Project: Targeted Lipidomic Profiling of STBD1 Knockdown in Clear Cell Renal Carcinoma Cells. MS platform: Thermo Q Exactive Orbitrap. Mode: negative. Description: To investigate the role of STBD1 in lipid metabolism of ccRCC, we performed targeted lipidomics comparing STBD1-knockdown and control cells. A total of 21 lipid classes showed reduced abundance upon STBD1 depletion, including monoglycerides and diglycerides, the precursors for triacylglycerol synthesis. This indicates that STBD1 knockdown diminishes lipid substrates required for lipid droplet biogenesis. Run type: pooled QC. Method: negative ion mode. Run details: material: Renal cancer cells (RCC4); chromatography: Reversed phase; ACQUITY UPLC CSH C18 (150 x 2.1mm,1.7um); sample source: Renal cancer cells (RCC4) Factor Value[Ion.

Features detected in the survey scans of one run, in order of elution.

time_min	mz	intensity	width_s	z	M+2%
12.17	939.689	1.8e4	21	-	-
12.17	265.851	1.6e4	10	-	-
12.17	257.820	1.5e4	8	-	-
12.20	1221.821	9.9e4	8	1	31
12.20	771.640	3.4e4	8	-	-
12.20	1175.818	2.7e4	7	1	-
12.20	1211.795	2.3e4	7	-	-
12.20	229.920	2.2e4	54	-	-
12.20	279.857	1.8e4	30	-	-
12.23	1206.811	1.2e5	8	1	-
12.23	782.610	2.9e4	8	-	-
12.23	243.953	2.5e4	35	-	-
12.23	697.545	2.3e4	7	-	-
12.26	845.680	1.4e5	11	-	-
12.26	706.593	2.8e4	10	-	-
12.26	981.654	2.2e4	13	-	-
12.26	570.838	2.0e4	44	-	-
12.29	683.596	1.1e5	15	1	-
12.29	780.584	8.6e4	5	1	-
12.29	700.528	3.0e4	8	-	-
12.31	810.683	2.0e5	7	1	-
12.31	890.608	1.8e5	7	1	-
12.31	1134.788	1.7e5	7	1	-
12.31	1238.754	1.5e5	7	1	56
12.31	914.647	1.4e5	7	1	50
12.31	1384.756	1.4e5	7	1	-
12.31	754.567	1.2e5	7	1	-
12.31	933.693	9.0e4	8	1	-
12.31	1197.785	7.3e4	8	1	-
12.31	982.633	6.7e4	7	1	-
12.31	1306.739	6.4e4	7	-	-
12.31	1452.745	5.3e4	6	1	-
12.31	955.606	4.0e4	13	-	-
12.31	1265.768	3.6e4	8	1	-
12.31	627.560	3.4e4	8	-	-
12.31	1023.592	3.3e4	7	-	-
12.31	945.577	3.0e4	7	-	-
12.31	605.889	2.4e4	25	-	-
12.31	249.964	2.0e4	41	-	-
12.31	891.669	1.9e4	11	-	-
